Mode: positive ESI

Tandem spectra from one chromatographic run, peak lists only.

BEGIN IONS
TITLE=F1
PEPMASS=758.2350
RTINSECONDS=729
73.050 7
147.070 34
148.071 3
149.050 21
207.037 14
209.015 3
221.089 27
222.091 3
225.050 5
265.027 5
267.005 11
268.984 3
281.057 100
282.058 14
283.053 8
299.069 3
324.993 6
326.972 24
327.975 4
341.024 48
342.025 9
343.021 3
355.077 7
359.036 3
400.991 2
415.042 8
416.041 3
END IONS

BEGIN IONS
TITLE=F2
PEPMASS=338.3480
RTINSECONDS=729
67.059 10
69.072 36
71.088 20
72.084 36
77.041 33
79.058 20
81.073 61
83.089 65
85.100 19
86.064 16
91.059 21
93.074 100
94.076 13
95.089 48
97.068 16
97.105 53
98.101 11
99.082 16
100.081 14
107.092 27
109.104 31
110.098 14
111.083 30
111.118 11
114.091 10
119.094 12
121.104 48
125.100 10
135.114 9
135.124 32
144.132 7
226.923 7
248.997 29
265.012 19
278.262 8
283.190 8
END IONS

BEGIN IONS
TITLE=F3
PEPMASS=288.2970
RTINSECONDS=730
57.067 8
70.069 26
71.073 13
85.065 5
88.079 100
89.085 5
102.096 56
103.100 5
106.089 63
107.052 5
107.093 13
108.050 5
113.067 4
124.087 4
125.081 5
132.074 5
133.064 6
146.098 6
149.101 5
151.082 5
161.138 5
175.063 5
178.966 6
179.000 20
192.987 5
198.086 5
203.011 9
206.022 10
224.922 9
242.255 5
244.268 4
246.151 6
248.991 9
270.290 36
271.278 9
288.294 91
END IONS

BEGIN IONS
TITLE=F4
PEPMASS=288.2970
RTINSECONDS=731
57.075 4
62.066 3
69.054 3
70.067 20
70.077 3
71.074 11
72.086 3
81.071 11
88.078 100
102.096 8
103.101 4
106.089 51
120.086 4
132.983 5
138.968 3
140.954 20
143.087 4
145.069 4
145.096 4
149.097 3
168.106 3
173.003 3
176.992 3
178.970 3
179.087 5
182.014 3
203.011 6
226.256 3
244.270 12
247.042 3
248.009 4
248.988 4
250.972 3
270.287 8
271.294 3
288.297 39
END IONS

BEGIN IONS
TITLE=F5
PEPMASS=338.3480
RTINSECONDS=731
67.056 14
69.074 30
77.041 16
79.057 28
81.072 65
83.090 100
85.070 13
85.107 32
86.064 21
89.074 10
91.055 61
93.073 79
95.089 88
97.068 55
97.105 54
105.072 15
107.087 57
109.106 12
111.084 20
114.092 23
116.113 40
121.105 59
123.128 16
125.102 26
128.140 14
133.108 10
135.126 29
139.113 17
149.144 18
163.154 14
163.164 13
174.130 19
177.164 10
265.022 14
267.026 31
282.059 14
END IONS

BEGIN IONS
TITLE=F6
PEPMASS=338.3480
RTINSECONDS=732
57.071 16
65.042 10
69.074 28
79.057 10
81.073 48
82.075 14
83.051 35
83.089 100
85.104 11
86.095 19
89.952 9
91.058 29
93.073 75
95.089 67
97.067 36
97.105 68
100.080 28
101.121 9
105.071 13
107.090 38
109.106 30
111.084 25
111.119 10
114.092 9
121.106 45
132.041 10
133.932 8
135.121 31
172.080 8
175.122 17
209.243 12
246.962 11
283.198 14
284.065 9
323.146 8
323.181 31
END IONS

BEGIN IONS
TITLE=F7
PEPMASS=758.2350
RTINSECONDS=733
73.051 5
147.070 32
149.050 21
150.051 3
207.037 13
209.018 3
221.090 28
222.090 3
225.047 3
265.026 5
267.005 10
268.990 4
281.057 100
282.058 18
283.053 7
299.070 4
324.992 3
326.973 21
327.971 5
341.025 47
342.024 11
343.023 5
355.076 7
400.997 3
415.044 6
416.046 4
END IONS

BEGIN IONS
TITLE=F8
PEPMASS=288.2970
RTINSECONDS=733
70.070 11
71.089 6
81.073 6
82.073 5
88.078 100
95.098 11
100.078 3
102.094 7
102.104 3
106.090 70
118.070 3
136.087 4
144.102 3
149.104 3
151.126 7
161.110 3
177.976 3
179.009 3
194.965 6
203.149 4
205.011 7
205.020 10
207.006 10
222.938 5
241.084 6
244.268 9
245.273 4
248.988 7
250.971 16
252.953 13
255.973 3
268.067 3
268.990 7
270.287 15
283.920 3
288.296 45
END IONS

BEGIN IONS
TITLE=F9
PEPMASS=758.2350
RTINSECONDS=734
73.050 7
147.070 30
148.070 3
149.048 20
207.037 13
209.017 3
221.090 27
222.094 4
225.049 4
265.027 5
267.005 10
268.006 2
268.988 5
281.057 100
282.058 17
283.055 6
299.068 5
324.992 6
326.973 24
327.972 4
341.024 44
342.025 9
343.024 5
355.077 6
356.077 2
359.035 2
400.991 3
415.044 7
416.049 2
END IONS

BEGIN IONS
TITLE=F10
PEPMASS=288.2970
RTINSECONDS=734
70.067 19
71.072 5
83.089 4
84.084 4
85.105 5
86.058 3
88.080 100
89.088 3
100.953 4
101.085 3
102.096 20
103.049 15
103.094 5
106.089 47
107.094 7
119.079 5
124.085 10
132.084 4
150.068 3
176.989 3
178.973 7
180.008 5
192.983 7
196.986 3
203.009 10
207.000 18
222.983 7
240.959 8
244.270 7
249.008 5
250.002 8
250.972 34
252.958 7
269.811 4
270.283 18
271.295 7
END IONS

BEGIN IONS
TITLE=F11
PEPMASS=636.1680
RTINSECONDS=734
250.256 2
264.274 6
265.276 1
360.679 1
590.763 1
636.160 100
END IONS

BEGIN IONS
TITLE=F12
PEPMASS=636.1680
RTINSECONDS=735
238.261 1
250.257 4
252.271 1
264.277 11
265.278 3
268.256 2
282.284 2
464.524 1
634.143 1
636.159 100
END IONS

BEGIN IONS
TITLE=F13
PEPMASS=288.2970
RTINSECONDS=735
68.046 5
70.069 54
85.104 6
86.067 3
88.079 100
93.069 6
95.087 3
102.095 12
106.091 53
107.026 2
108.076 3
110.074 7
115.060 3
118.068 2
123.083 3
148.094 4
150.065 5
150.082 3
178.967 3
194.997 3
211.231 3
212.969 3
222.987 5
225.009 6
226.255 10
244.272 11
248.996 13
250.964 10
250.976 3
251.001 3
251.957 3
252.975 11
265.044 3
270.286 13
272.301 9
288.301 56
END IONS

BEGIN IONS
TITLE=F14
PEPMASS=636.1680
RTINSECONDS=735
82.063 1
124.115 1
252.268 1
264.271 13
265.280 5
278.284 1
387.050 1
515.265 1
550.839 1
581.281 2
634.167 1
636.159 100
END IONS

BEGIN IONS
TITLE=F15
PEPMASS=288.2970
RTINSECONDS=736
70.067 53
71.091 7
81.077 5
85.105 8
88.079 100
101.057 4
102.092 18
102.101 11
106.091 70
107.089 4
108.073 4
109.105 18
118.062 7
121.925 4
124.094 7
128.095 4
133.024 3
133.076 4
139.955 6
150.097 4
151.130 4
169.143 3
177.000 4
177.076 3
178.969 8
181.009 4
181.106 4
195.000 4
203.048 8
226.247 4
244.258 15
248.997 21
249.083 4
250.969 11
254.956 4
270.282 30
END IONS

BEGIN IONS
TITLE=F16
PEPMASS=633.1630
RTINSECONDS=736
264.278 1
269.005 1
589.458 1
633.161 100
END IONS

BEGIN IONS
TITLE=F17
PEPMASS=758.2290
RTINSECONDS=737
73.050 6
147.069 29
148.070 3
149.049 18
207.037 11
209.018 2
221.090 28
222.091 4
225.048 3
265.026 3
267.006 10
268.984 4
281.057 100
282.059 17
283.056 7
299.068 5
324.993 5
326.973 23
327.973 4
341.025 47
342.026 9
343.021 4
355.077 7
359.036 2
415.044 8
416.045 3
END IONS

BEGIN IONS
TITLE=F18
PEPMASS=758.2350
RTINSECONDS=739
73.050 7
147.069 31
148.070 4
149.049 18
207.037 17
209.021 4
221.090 26
222.090 3
225.049 4
265.024 4
267.006 10
268.989 4
281.057 100
282.058 19
283.055 7
299.070 4
324.992 5
326.973 22
327.971 5
328.970 2
341.024 47
342.025 10
343.022 4
355.078 8
415.045 8
416.046 3
END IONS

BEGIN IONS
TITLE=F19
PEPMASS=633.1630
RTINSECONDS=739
79.059 2
81.074 2
109.067 2
131.072 2
144.135 2
163.149 2
168.014 2
190.135 2
192.103 2
194.153 2
227.047 2
248.166 2
253.276 2
264.272 21
266.282 2
275.129 2
278.283 6
281.058 2
309.204 2
312.967 3
337.011 2
343.340 2
352.143 2
390.959 2
421.179 3
423.216 3
442.980 2
455.306 2
504.394 3
505.372 3
520.342 2
577.343 2
588.601 2
615.414 2
616.634 5
633.157 100
END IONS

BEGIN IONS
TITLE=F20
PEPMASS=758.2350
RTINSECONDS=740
73.050 7
147.070 34
148.070 3
149.049 19
207.037 15
208.036 2
209.016 4
221.090 28
222.090 4
223.088 2
225.048 4
265.025 4
267.006 10
268.985 4
281.057 100
282.058 20
283.055 7
299.069 5
324.993 6
326.973 22
327.973 5
341.025 50
342.026 11
343.021 4
355.077 7
400.993 3
415.045 10
416.047 3
END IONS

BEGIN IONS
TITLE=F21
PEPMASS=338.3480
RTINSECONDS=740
55.060 11
69.074 19
70.073 6
72.081 13
77.038 11
79.056 48
81.072 39
82.073 7
83.089 100
85.080 6
85.106 18
86.063 21
93.074 65
95.090 82
96.091 8
97.067 32
97.105 48
98.100 7
100.079 36
105.078 12
107.092 34
109.103 17
111.117 42
114.091 11
121.106 51
129.048 9
137.147 9
145.085 6
148.083 9
149.137 18
156.143 8
167.149 14
170.151 8
175.112 7
177.168 8
296.336 7
END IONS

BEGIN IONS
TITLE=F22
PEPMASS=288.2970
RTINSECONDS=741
57.072 4
70.067 44
71.070 4
86.062 4
88.052 4
88.079 100
91.057 5
95.077 5
102.095 19
102.109 8
106.090 87
107.074 4
124.058 4
139.101 5
139.133 9
143.081 4
157.064 4
159.071 17
170.126 6
176.077 4
179.007 4
179.970 5
202.101 4
203.001 4
205.027 8
206.999 4
210.996 4
216.091 4
217.082 6
226.252 4
233.057 4
240.958 4
248.992 4
250.977 4
270.282 9
288.298 90
END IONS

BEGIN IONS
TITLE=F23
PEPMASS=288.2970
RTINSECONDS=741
61.941 4
66.045 3
70.066 23
70.077 3
71.071 3
71.092 6
79.063 5
85.103 4
86.063 3
88.080 100
95.051 3
97.046 3
99.092 3
101.082 5
102.093 6
105.079 4
106.091 86
107.090 3
107.098 4
110.063 3
121.912 4
124.092 3
179.010 5
204.992 3
222.992 3
238.941 5
243.259 3
245.276 3
248.996 6
249.017 3
250.980 12
252.963 3
254.960 3
270.293 9
271.287 3
288.300 51
END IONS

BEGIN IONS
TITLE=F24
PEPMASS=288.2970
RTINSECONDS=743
57.077 4
70.069 45
71.087 12
85.104 6
86.063 4
88.079 100
95.053 4
102.094 19
106.090 61
107.008 3
107.095 7
117.071 3
129.116 4
147.104 4
148.085 4
158.959 11
176.996 7
177.074 4
178.968 7
180.970 3
180.999 5
205.030 11
220.961 4
222.940 12
242.252 3
244.258 4
244.910 4
248.990 6
249.993 5
250.975 10
251.053 3
267.004 6
270.280 31
271.286 7
272.286 7
288.295 98
END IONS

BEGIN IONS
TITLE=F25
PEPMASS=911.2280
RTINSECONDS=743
221.090 1
222.096 1
223.086 1
268.010 1
281.048 1
282.058 1
283.052 1
341.024 1
342.016 1
343.022 1
345.022 1
356.076 1
357.079 1
403.989 1
909.648 1
911.228 100
END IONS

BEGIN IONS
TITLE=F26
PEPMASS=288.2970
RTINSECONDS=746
70.068 12
71.068 4
71.093 2
85.063 3
88.079 100
89.073 2
94.069 2
102.096 8
102.109 3
105.074 2
106.089 47
107.088 10
124.092 2
146.014 4
148.087 3
150.072 3
153.014 2
177.089 2
178.959 10
178.976 3
181.013 4
185.098 2
190.072 4
192.975 6
203.006 7
220.956 2
222.942 4
224.915 2
240.947 2
244.273 3
248.992 4
250.000 2
270.287 14
271.063 2
271.289 2
288.295 57
END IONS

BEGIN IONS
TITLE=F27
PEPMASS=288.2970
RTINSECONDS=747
70.069 26
71.090 3
86.106 3
88.078 100
89.082 4
102.094 21
106.089 70
108.090 4
117.014 3
120.091 3
128.054 3
132.991 3
133.017 3
139.972 3
148.089 3
168.061 3
176.986 3
179.010 3
192.107 5
192.984 4
203.005 3
205.018 9
222.940 4
233.973 3
234.131 7
248.988 18
249.017 4
250.973 9
251.877 4
253.979 3
254.940 3
259.034 20
268.007 3
268.986 3
270.282 15
288.295 57
END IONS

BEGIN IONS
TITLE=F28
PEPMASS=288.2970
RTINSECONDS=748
70.069 36
71.074 2
71.088 4
79.057 3
85.105 4
88.080 100
89.086 4
102.100 4
106.089 50
107.093 2
123.097 3
140.048 4
144.841 11
154.081 3
159.106 2
159.957 2
166.101 3
171.075 4
178.979 2
179.008 4
203.005 8
203.089 3
205.019 7
207.001 3
211.006 3
217.119 2
222.943 3
227.266 2
244.265 3
248.995 20
250.000 4
250.977 4
253.060 5
270.279 6
270.962 2
288.296 37
END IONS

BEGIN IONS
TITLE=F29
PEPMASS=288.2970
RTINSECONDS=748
70.069 63
71.088 24
85.109 4
88.048 3
88.079 91
94.059 9
102.096 12
106.090 100
120.056 8
123.087 4
133.023 4
144.144 6
145.071 4
173.081 4
179.018 3
181.955 9
186.094 5
197.991 4
199.098 9
205.022 11
206.015 4
209.017 10
221.130 4
222.939 4
235.955 5
236.114 4
248.995 15
250.159 7
250.974 11
252.950 5
254.935 4
272.156 3
288.297 38
END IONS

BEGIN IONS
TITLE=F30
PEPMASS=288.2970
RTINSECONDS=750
70.069 61
71.092 4
81.086 11
88.078 100
93.073 3
102.096 23
106.079 41
106.090 37
107.102 4
108.091 7
117.079 4
120.092 4
175.196 8
176.119 5
178.970 6
180.014 8
196.984 4
205.010 3
205.017 8
205.029 10
206.018 3
208.002 4
222.963 4
238.977 5
244.274 12
248.955 6
248.997 10
250.987 7
251.029 5
254.929 7
267.001 4
270.292 4
270.958 5
272.294 9
275.900 8
288.294 53
END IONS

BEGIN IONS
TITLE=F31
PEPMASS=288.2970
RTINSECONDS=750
60.042 4
70.068 22
71.081 4
85.104 6
88.079 100
88.099 11
100.084 5
102.095 17
106.090 96
107.059 4
122.076 5
124.090 13
130.055 3
143.087 3
147.023 3
150.063 11
162.072 5
169.136 4
178.960 5
179.002 3
180.088 3
187.074 3
202.083 3
205.023 25
206.022 6
220.949 4
242.245 7
248.992 36
250.965 4
250.997 13
251.030 5
252.954 7
256.939 4
267.049 4
270.284 34
288.300 63
END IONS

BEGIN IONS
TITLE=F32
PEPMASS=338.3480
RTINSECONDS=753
83.090 3
88.079 14
95.089 2
102.094 9
109.102 2
116.111 3
256.269 100
257.272 18
END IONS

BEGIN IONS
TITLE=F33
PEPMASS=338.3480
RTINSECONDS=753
83.090 3
88.078 11
102.094 9
116.110 3
256.269 100
257.272 18
END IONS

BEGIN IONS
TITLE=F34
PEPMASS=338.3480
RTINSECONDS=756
69.074 3
81.072 2
83.089 6
88.080 14
93.074 4
95.087 4
97.064 2
97.105 4
102.095 7
109.105 2
116.111 3
256.270 100
257.271 16
END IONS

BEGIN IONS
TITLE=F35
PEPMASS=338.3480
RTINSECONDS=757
69.076 2
79.058 3
81.070 4
83.088 8
86.098 2
88.080 9
91.059 2
93.074 7
95.090 11
97.106 2
100.078 4
102.095 6
105.075 2
107.089 4
116.112 4
121.105 3
130.128 2
256.269 100
257.271 18
END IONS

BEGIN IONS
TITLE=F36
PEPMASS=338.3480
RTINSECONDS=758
67.058 3
69.074 3
71.094 2
77.037 2
79.055 7
80.062 3
81.073 5
83.090 7
88.078 13
91.058 7
93.073 9
95.090 11
97.063 3
97.105 12
100.084 3
102.094 11
105.074 4
107.088 5
109.106 4
111.079 4
114.094 3
135.121 5
144.171 3
165.133 4
250.973 2
256.269 100
257.254 6
257.279 9
END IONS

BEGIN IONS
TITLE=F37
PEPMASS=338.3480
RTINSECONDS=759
69.073 8
72.081 2
77.042 5
79.058 10
81.073 13
83.051 6
83.089 15
85.107 4
88.078 12
91.057 4
93.073 12
95.089 22
97.068 2
97.104 12
100.081 6
102.093 5
105.079 3
107.086 17
109.101 3
114.091 2
114.133 2
119.089 4
121.103 9
124.083 2
133.104 3
135.122 6
161.134 3
167.147 3
198.190 4
249.992 4
251.985 2
256.270 100
257.274 11
258.269 2
265.018 2
296.919 3
END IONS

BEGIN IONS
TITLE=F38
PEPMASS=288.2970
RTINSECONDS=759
70.066 26
71.088 4
77.043 4
85.103 5
88.079 100
102.094 15
106.089 41
108.074 3
109.012 4
117.067 6
118.063 3
133.018 6
148.089 5
149.034 64
149.092 3
150.041 9
151.027 4
151.044 5
162.042 34
163.047 5
166.986 4
177.992 6
178.080 3
178.971 4
179.007 7
190.071 3
203.008 7
204.012 6
226.254 3
226.905 3
247.006 3
248.995 8
252.953 11
270.284 13
272.102 4
288.293 32
END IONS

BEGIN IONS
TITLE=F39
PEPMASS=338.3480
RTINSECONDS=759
67.058 9
69.071 10
77.039 11
79.055 9
79.064 4
81.072 6
83.052 9
83.088 32
86.062 4
86.100 6
88.076 14
90.089 4
91.057 14
93.072 17
95.088 30
96.093 5
97.067 19
97.103 21
100.080 6
102.099 11
105.074 11
107.089 17
109.097 10
111.083 9
114.094 5
116.113 5
119.089 4
121.099 8
121.110 5
128.112 12
149.136 4
163.157 4
256.269 100
257.263 5
257.280 15
265.024 9
END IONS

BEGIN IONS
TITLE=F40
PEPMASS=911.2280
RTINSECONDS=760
221.089 1
283.057 1
341.033 1
342.026 1
343.020 1
911.227 100
END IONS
